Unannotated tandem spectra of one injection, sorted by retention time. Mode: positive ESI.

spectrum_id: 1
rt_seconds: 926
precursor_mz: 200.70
m_z: [197.064,100.074,198.058,135.947,57.934,101.077,137.943,120.922,79.021,119.914]
h: [999,780,737,617,490,426,261,252,229,207]

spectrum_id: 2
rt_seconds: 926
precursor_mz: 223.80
m_z: [103.006,146.993,142.990,196.060,127.966,105.002,104.006,79.019,130.956,147.992]
h: [999,552,263,136,136,132,119,105,84,81]

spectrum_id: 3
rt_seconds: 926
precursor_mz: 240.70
m_z: [163.984,148.961,218.030,196.060,165.981,164.985,150.958,85.971,149.960,174.004]
h: [999,750,406,380,173,140,135,122,106,75]

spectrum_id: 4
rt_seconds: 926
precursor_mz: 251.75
m_z: [170.914,196.061,218.030,168.915,153.891,172.911,234.007,134.944,119.916,155.889]
h: [999,988,945,801,566,556,477,425,356,345]

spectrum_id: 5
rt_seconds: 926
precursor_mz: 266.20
m_z: [120.080,116.069,196.061,70.065,103.053,121.082,101.948,134.939,133.946,118.923]
h: [999,429,175,170,124,89,80,70,63,61]

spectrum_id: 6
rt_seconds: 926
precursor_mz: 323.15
m_z: [136.074,196.061,120.079,163.983,218.029,234.006,179.961,251.980,119.047,152.943]
h: [999,357,234,218,175,164,145,140,134,134]

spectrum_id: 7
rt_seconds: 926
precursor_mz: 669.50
m_z: [196.061,234.015,413.084,218.039,429.060,391.113,414.084,447.031,471.272,329.144]
h: [999,421,368,223,207,136,99,96,94,92]

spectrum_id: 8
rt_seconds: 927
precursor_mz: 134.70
m_z: [58.988,62.990,82.991,74.978,50.972,81.989,72.937,73.973,84.959,75.979]
h: [999,915,517,412,334,294,239,164,138,129]

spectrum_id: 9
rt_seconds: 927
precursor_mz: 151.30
m_z: [72.936,57.934,102.929,87.905,59.930,55.934,74.936,62.990,61.010,117.914]
h: [999,418,251,200,183,168,150,135,128,79]

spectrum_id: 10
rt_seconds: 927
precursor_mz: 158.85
m_z: [79.020,63.997,61.010,119.916,58.065,57.934,81.017,120.924,56.964,62.989]
h: [999,649,139,109,71,64,58,53,52,51]

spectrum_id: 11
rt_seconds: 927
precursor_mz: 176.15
m_z: [101.002,134.954,79.020,72.936,101.920,56.942,101.998,55.933,58.988,57.934]
h: [999,446,260,185,120,102,93,88,79,73]

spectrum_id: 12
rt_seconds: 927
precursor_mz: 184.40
m_z: [174.004,130.950,119.000,175.004,79.019,102.968,108.026,181.952,100.990,179.001]
h: [999,206,139,130,121,107,106,83,82,77]

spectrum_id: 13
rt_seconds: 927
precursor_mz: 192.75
m_z: [100.075,114.090,70.065,189.982,152.036,56.050,176.004,174.005,118.922,175.004]
h: [999,297,240,165,141,115,105,79,73,62]

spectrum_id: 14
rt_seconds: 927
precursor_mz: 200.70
m_z: [197.064,198.057,100.075,135.947,101.078,57.934,114.090,120.923,137.942,119.917]
h: [999,984,833,608,596,374,287,274,269,256]

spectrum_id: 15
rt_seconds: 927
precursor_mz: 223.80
m_z: [103.005,146.994,142.990,127.967,79.019,105.001,104.007,196.061,87.981,147.995]
h: [999,633,298,152,139,135,132,124,86,85]

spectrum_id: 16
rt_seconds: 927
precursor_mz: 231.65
m_z: [152.944,74.930,158.095,143.071,183.092,168.080,154.939,130.061,132.939,150.947]
h: [999,801,782,691,600,366,343,221,208,200]

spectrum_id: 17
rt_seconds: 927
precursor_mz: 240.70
m_z: [163.984,148.961,196.062,218.031,165.982,150.958,164.986,149.962,85.972,174.004]
h: [999,729,391,355,195,148,138,134,132,76]

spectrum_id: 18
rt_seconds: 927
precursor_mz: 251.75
m_z: [170.914,196.062,218.031,168.915,153.892,172.912,234.007,134.941,155.891,119.916]
h: [999,959,913,715,589,533,486,446,372,344]

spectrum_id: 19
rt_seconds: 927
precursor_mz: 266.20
m_z: [120.080,116.070,196.062,70.065,103.053,121.082,101.949,133.947,117.020,118.923]
h: [999,421,206,173,116,90,90,74,64,59]

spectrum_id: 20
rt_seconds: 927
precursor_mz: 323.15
m_z: [136.075,196.062,163.984,218.031,120.079,152.943,234.008,179.961,251.980,249.979]
h: [999,574,360,340,299,267,261,257,222,168]

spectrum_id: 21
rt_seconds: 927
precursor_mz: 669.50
m_z: [196.062,234.016,413.085,218.039,429.063,391.115,447.033,414.087,415.082,445.032]
h: [999,414,355,214,210,137,95,92,89,88]

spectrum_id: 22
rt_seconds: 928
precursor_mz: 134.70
m_z: [58.988,62.990,82.991,74.979,50.972,81.989,72.937,101.996,73.974,75.979]
h: [999,992,585,458,409,304,218,156,148,143]

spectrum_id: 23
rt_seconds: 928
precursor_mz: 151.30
m_z: [72.937,57.934,102.928,59.929,87.905,62.989,74.935,55.934,61.009,117.913]
h: [999,358,254,208,191,151,151,149,94,88]

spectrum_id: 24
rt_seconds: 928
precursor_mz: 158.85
m_z: [79.021,63.997,61.010,119.916,58.064,120.924,62.018,57.934,62.989,100.073]
h: [999,590,129,118,60,56,52,49,47,44]

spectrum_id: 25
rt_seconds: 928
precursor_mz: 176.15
m_z: [101.002,134.954,79.020,72.936,56.941,70.063,132.939,55.933,101.920,101.999]
h: [999,333,202,118,102,97,96,94,88,87]

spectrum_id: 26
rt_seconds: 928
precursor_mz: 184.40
m_z: [174.004,130.951,118.999,108.028,102.968,79.020,175.005,100.989,103.940,84.958]
h: [999,205,153,137,131,124,117,87,86,75]

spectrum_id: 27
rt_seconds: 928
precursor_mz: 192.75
m_z: [100.075,114.090,70.065,189.980,152.036,56.050,176.001,119.918,174.005,118.923]
h: [999,277,237,206,132,117,88,73,70,69]

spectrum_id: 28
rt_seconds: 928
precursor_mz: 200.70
m_z: [197.065,100.074,198.059,101.078,135.946,119.917,57.934,120.923,114.088,137.941]
h: [999,906,842,588,410,366,329,321,297,266]

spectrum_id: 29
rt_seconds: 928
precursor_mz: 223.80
m_z: [103.005,146.994,142.988,196.063,127.966,105.001,148.991,79.021,104.005,130.960]
h: [999,582,304,220,152,136,127,122,111,98]

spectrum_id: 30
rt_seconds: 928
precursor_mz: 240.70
m_z: [163.984,148.961,218.030,196.060,165.980,164.984,150.957,149.961,85.971,174.004]
h: [999,778,386,363,185,148,143,121,102,87]

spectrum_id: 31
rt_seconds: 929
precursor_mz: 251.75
m_z: [170.915,196.061,218.030,168.915,172.911,153.891,234.007,134.942,155.890,119.916]
h: [999,948,804,634,529,502,497,430,380,343]

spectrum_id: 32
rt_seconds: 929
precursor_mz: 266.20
m_z: [120.079,116.070,196.061,70.065,103.053,101.949,121.082,133.946,134.938,118.922]
h: [999,427,196,169,136,105,83,78,62,61]

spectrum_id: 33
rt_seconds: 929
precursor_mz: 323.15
m_z: [196.061,136.074,163.984,218.030,179.962,234.008,152.943,251.979,120.079,249.978]
h: [999,794,626,531,428,420,388,366,341,287]

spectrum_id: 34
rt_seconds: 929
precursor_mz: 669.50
m_z: [196.062,234.015,413.085,218.039,429.062,391.114,447.032,546.267,414.085,445.032]
h: [999,416,376,228,210,141,101,98,97,89]

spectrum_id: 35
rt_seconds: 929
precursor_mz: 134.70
m_z: [58.988,62.990,82.991,50.972,74.978,81.989,72.936,73.974,86.957,75.980]
h: [999,819,575,359,342,237,204,130,110,106]

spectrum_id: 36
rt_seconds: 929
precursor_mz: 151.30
m_z: [72.936,57.934,102.930,59.929,55.934,87.905,62.990,61.011,116.906,74.935]
h: [999,372,208,192,173,159,131,127,121,102]

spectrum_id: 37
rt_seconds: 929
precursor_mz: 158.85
m_z: [79.020,63.998,61.010,119.916,58.065,120.924,62.989,57.934,135.946,56.964]
h: [999,533,139,87,66,63,59,54,43,40]

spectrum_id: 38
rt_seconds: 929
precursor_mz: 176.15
m_z: [101.001,134.954,79.020,72.936,102.927,57.934,121.910,55.932,101.919,70.064]
h: [999,338,314,121,97,94,88,80,73,73]

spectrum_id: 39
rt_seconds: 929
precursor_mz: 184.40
m_z: [174.005,130.951,79.020,118.999,102.967,108.029,175.004,84.958,181.952,103.940]
h: [999,196,148,133,125,121,103,87,84,72]

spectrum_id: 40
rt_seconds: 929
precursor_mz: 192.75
m_z: [100.075,114.090,70.065,189.983,152.036,56.050,175.006,174.003,118.924,176.001]
h: [999,274,240,162,132,112,87,84,70,65]

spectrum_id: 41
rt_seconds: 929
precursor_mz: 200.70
m_z: [197.062,100.074,198.060,101.078,135.948,57.934,120.923,119.915,114.088,137.939]
h: [999,646,641,508,507,299,271,249,224,212]

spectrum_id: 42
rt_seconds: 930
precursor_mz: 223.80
m_z: [103.005,146.994,142.989,196.059,105.001,128.944,104.006,147.993,79.021,127.966]
h: [999,725,282,200,152,141,138,134,113,108]

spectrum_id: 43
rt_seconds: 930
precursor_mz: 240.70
m_z: [163.984,148.960,196.062,218.029,165.982,164.984,150.957,149.961,85.971,174.003]
h: [999,765,410,357,182,150,126,120,100,88]

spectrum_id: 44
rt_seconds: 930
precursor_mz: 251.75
m_z: [196.061,218.031,170.914,168.915,234.007,172.911,153.892,134.943,155.889,119.916]
h: [999,932,912,718,561,544,538,368,347,345]

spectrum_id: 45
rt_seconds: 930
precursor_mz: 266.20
m_z: [120.080,116.069,196.061,70.065,103.053,101.949,133.946,121.082,134.940,179.962]
h: [999,417,224,156,126,106,95,85,67,62]

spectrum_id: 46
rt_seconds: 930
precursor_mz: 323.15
m_z: [196.061,163.984,218.031,234.008,179.961,152.943,251.980,136.075,170.915,120.079]
h: [999,546,505,463,428,371,352,275,273,243]

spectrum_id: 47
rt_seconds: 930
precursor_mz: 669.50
m_z: [196.062,234.015,413.085,218.039,429.061,391.114,546.266,447.032,415.082,445.033]
h: [999,434,374,235,208,140,108,100,98,91]

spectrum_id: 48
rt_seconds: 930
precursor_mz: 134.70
m_z: [58.987,62.989,82.991,74.978,50.972,81.989,72.936,84.959,75.979,102.967]
h: [999,979,522,454,347,271,229,157,137,133]

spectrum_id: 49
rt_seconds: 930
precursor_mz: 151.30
m_z: [72.936,57.934,102.928,59.929,55.934,87.906,62.989,74.936,135.028,61.011]
h: [999,363,296,166,141,140,134,117,113,109]

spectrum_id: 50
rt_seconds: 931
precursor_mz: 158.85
m_z: [79.021,63.997,61.010,119.917,58.064,57.935,62.990,100.074,56.965,120.923]
h: [999,588,137,110,66,62,54,53,53,48]

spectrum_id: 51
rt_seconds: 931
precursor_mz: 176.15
m_z: [101.002,134.954,79.020,72.936,55.934,101.921,56.941,101.998,57.933,102.928]
h: [999,318,209,102,78,77,67,61,60,57]

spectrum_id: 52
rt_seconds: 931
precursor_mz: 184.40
m_z: [174.005,130.951,175.005,102.968,119.000,79.020,108.028,84.957,181.951,100.075]
h: [999,196,138,134,134,132,111,79,72,67]

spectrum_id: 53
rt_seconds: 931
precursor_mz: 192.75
m_z: [100.075,114.090,70.065,189.981,152.034,56.049,176.000,119.916,174.004,108.010]
h: [999,272,242,171,130,105,83,71,67,61]

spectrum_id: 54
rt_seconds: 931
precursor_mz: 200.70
m_z: [197.063,100.074,198.058,135.946,101.078,120.923,57.935,119.914,79.020,114.088]
h: [999,644,529,460,456,382,287,270,250,179]

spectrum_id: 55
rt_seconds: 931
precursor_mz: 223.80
m_z: [103.005,146.994,142.992,196.060,127.966,79.021,105.001,104.005,148.989,147.996]
h: [999,635,388,192,168,143,131,120,92,78]

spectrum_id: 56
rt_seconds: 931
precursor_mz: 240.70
m_z: [163.984,148.960,218.030,196.061,165.982,164.983,149.962,150.958,85.971,174.005]
h: [999,736,391,385,195,151,135,130,99,90]

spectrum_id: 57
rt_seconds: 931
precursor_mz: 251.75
m_z: [196.062,170.914,218.031,168.915,172.911,153.892,234.007,134.943,155.890,174.004]
h: [999,940,811,675,532,528,508,376,338,330]

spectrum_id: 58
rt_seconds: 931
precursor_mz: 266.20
m_z: [120.080,116.069,196.061,70.065,103.053,101.948,121.082,179.960,118.923,133.946]
h: [999,417,241,180,124,121,87,79,76,75]

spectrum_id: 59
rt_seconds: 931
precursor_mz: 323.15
m_z: [196.062,163.984,218.031,234.008,179.961,251.981,152.943,170.915,249.978,120.079]
h: [999,628,537,460,445,415,380,258,242,217]

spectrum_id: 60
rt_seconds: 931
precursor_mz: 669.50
m_z: [196.062,234.015,413.086,218.039,429.063,391.115,447.034,414.087,415.083,445.033]
h: [999,429,393,234,228,147,109,105,94,89]

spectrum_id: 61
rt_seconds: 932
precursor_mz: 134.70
m_z: [58.988,62.990,82.991,74.977,50.972,81.990,72.937,101.996,84.958,102.968]
h: [999,903,558,431,387,237,196,122,120,118]

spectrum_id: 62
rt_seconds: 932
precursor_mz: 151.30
m_z: [72.936,57.934,102.930,87.904,55.933,62.988,59.929,74.934,61.009,135.028]
h: [999,391,217,209,177,162,147,123,104,88]

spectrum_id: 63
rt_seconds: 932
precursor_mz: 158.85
m_z: [79.020,63.997,61.010,119.916,58.065,120.923,62.017,56.964,81.017,57.933]
h: [999,581,143,121,73,64,57,55,54,53]

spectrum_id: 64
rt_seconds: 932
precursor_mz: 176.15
m_z: [101.001,134.953,79.019,72.936,57.933,56.941,102.928,70.064,101.998,55.934]
h: [999,317,224,101,89,88,82,79,78,75]

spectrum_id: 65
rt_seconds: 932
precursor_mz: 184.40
m_z: [174.005,130.951,119.001,79.020,102.968,108.027,175.007,181.952,84.958,56.049]
h: [999,257,179,155,120,109,108,97,82,64]

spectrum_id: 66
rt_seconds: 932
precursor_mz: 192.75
m_z: [100.075,114.090,70.065,189.981,152.035,56.049,174.005,119.917,176.001,108.010]
h: [999,301,245,197,142,120,86,75,74,68]

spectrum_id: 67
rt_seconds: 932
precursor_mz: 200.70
m_z: [197.064,100.074,198.059,101.076,135.947,57.934,120.923,70.065,114.090,163.954]
h: [999,834,774,614,532,355,302,257,233,226]

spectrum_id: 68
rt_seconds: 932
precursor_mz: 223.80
m_z: [103.005,146.992,142.989,127.966,196.060,105.002,104.004,79.020,130.957,128.943]
h: [999,549,410,219,194,172,126,117,110,107]

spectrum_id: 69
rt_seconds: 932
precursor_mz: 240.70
m_z: [163.984,148.961,196.061,218.031,165.982,164.986,150.957,85.972,149.961,174.004]
h: [999,823,363,354,162,154,150,139,127,77]

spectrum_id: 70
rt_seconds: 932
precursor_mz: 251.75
m_z: [196.062,170.914,218.030,168.914,234.009,172.911,153.891,155.890,134.942,119.916]
h: [999,984,925,614,566,555,490,378,360,360]

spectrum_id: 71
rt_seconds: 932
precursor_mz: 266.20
m_z: [120.080,116.069,196.061,70.065,101.949,103.053,133.946,121.083,118.922,179.962]
h: [999,401,296,180,166,120,105,96,93,90]

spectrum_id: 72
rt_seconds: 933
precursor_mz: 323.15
m_z: [196.061,163.984,218.030,179.961,152.943,234.008,251.979,170.914,275.135,296.043]
h: [999,653,512,458,412,402,310,236,232,208]

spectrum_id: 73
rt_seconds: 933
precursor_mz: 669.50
m_z: [196.062,234.015,413.085,218.039,429.062,391.114,447.032,414.086,415.083,445.032]
h: [999,420,378,215,214,142,100,96,89,86]

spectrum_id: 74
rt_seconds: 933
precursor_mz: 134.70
m_z: [58.988,62.990,82.991,74.978,50.972,81.990,72.937,84.958,73.974,102.969]
h: [999,978,507,417,344,318,199,150,146,135]

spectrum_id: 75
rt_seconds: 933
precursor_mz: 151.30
m_z: [72.937,57.934,102.928,55.934,87.905,59.930,62.990,74.934,61.009,135.030]
h: [999,364,221,195,186,176,163,119,103,92]

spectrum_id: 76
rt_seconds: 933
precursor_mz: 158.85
m_z: [79.021,63.997,61.010,119.916,57.934,62.989,58.065,120.924,62.017,100.074]
h: [999,490,138,96,77,65,64,54,51,45]

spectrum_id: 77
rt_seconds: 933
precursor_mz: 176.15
m_z: [101.002,134.955,79.020,56.941,101.920,72.936,102.928,55.933,70.065,101.998]
h: [999,391,286,169,116,105,81,81,75,75]

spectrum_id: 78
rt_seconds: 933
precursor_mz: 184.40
m_z: [174.005,130.951,119.000,79.021,102.968,108.027,175.006,56.050,100.989,181.954]
h: [999,183,152,150,139,130,100,64,60,58]

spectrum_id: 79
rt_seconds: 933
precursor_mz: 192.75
m_z: [100.075,114.090,70.065,189.983,152.035,56.049,174.005,108.009,79.020,176.001]
h: [999,253,209,198,123,105,92,69,68,65]

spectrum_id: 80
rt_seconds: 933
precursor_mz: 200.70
m_z: [197.063,198.058,100.075,135.946,101.078,57.934,114.089,120.922,163.954,119.915]
h: [999,761,697,475,405,310,276,268,214,207]

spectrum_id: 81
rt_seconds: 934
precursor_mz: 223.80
m_z: [103.005,146.994,142.989,196.063,127.966,105.001,104.006,100.988,79.020,130.957]
h: [999,504,360,240,162,145,118,109,108,92]

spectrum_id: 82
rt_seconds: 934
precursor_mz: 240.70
m_z: [163.984,148.960,218.030,196.061,165.981,164.984,150.958,85.971,149.962,174.004]
h: [999,796,355,351,171,146,138,122,113,68]

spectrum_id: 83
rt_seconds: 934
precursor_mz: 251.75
m_z: [170.914,196.061,218.030,168.914,172.911,234.006,153.892,134.944,119.916,155.890]
h: [999,908,870,719,552,508,480,408,359,345]

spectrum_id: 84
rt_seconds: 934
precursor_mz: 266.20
m_z: [120.079,116.069,196.061,101.949,70.065,133.946,118.923,134.939,103.053,179.961]
h: [999,474,451,223,200,157,147,129,127,119]

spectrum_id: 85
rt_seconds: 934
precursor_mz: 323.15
m_z: [196.062,163.984,218.031,152.943,179.961,234.008,251.980,249.981,170.915,275.134]
h: [999,619,513,425,420,398,354,244,239,238]

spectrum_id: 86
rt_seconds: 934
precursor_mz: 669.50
m_z: [196.062,234.015,413.085,218.038,429.062,391.115,447.033,414.086,415.081,445.033]
h: [999,425,374,224,209,144,105,95,88,88]

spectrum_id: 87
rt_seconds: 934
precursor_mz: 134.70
m_z: [58.988,62.990,82.991,74.976,50.972,81.989,72.937,75.979,73.974,101.997]
h: [999,995,563,472,414,272,217,147,142,136]

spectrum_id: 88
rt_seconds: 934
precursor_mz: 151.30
m_z: [72.937,57.934,87.906,102.927,59.929,62.990,55.934,74.935,61.010,130.951]
h: [999,410,223,222,190,168,157,119,119,106]

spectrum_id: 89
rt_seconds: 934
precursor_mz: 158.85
m_z: [79.021,63.997,61.011,119.917,58.065,57.935,120.924,56.963,81.016,62.017]
h: [999,548,131,118,64,51,48,47,45,42]

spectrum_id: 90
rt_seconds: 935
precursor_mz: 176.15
m_z: [101.002,134.954,79.021,72.936,56.941,57.933,55.933,101.920,101.996,102.928]
h: [999,545,267,130,104,104,104,98,74,61]

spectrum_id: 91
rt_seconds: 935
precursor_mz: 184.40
m_z: [174.004,130.951,79.020,108.028,102.968,119.000,175.006,84.958,181.953,100.992]
h: [999,218,177,150,138,135,117,82,81,70]

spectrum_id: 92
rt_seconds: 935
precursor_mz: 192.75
m_z: [100.075,114.090,70.065,189.981,152.036,56.049,176.000,174.004,118.922,79.020]
h: [999,285,209,178,152,111,78,74,61,61]

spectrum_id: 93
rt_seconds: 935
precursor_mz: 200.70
m_z: [197.063,100.075,198.058,101.077,135.946,57.935,120.924,119.916,114.089,79.020]
h: [999,881,874,551,444,357,347,312,279,245]

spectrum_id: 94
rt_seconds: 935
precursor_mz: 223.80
m_z: [103.005,146.994,142.988,196.060,127.964,105.001,104.005,79.020,130.959,148.991]
h: [999,650,318,219,162,162,129,127,107,104]

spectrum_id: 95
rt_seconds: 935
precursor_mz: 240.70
m_z: [163.984,148.960,218.030,196.061,165.981,164.985,150.957,85.972,149.960,168.913]
h: [999,770,349,335,189,151,149,133,112,77]

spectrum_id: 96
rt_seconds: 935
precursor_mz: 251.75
m_z: [196.061,218.030,170.915,234.007,168.914,174.005,172.911,153.891,155.891,119.915]
h: [999,834,559,484,392,324,304,262,206,190]

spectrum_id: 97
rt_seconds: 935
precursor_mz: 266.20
m_z: [120.079,196.060,116.069,101.948,179.962,133.946,117.020,70.064,134.940,180.981]
h: [999,815,445,407,292,254,217,206,196,190]

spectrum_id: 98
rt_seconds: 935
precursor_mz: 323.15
m_z: [196.061,163.984,218.030,152.943,234.008,179.961,251.981,120.079,170.915,249.979]
h: [999,519,434,398,380,355,340,235,229,227]

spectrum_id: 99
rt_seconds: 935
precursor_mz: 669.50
m_z: [196.062,234.015,413.084,218.038,429.062,391.113,447.033,414.084,415.081,445.031]
h: [999,406,361,213,192,139,101,94,88,86]

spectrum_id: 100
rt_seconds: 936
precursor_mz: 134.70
m_z: [58.988,62.990,82.992,74.977,50.972,81.989,72.937,85.961,75.980,73.975]
h: [999,851,496,340,337,230,154,133,132,124]

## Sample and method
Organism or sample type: Brachypodium distachyon
Mass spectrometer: TripleTOF 6600
Preparation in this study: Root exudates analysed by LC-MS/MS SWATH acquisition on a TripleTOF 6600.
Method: LC-MS/MS SWATH, TripleTOF 6600
Material: root exudate
Title: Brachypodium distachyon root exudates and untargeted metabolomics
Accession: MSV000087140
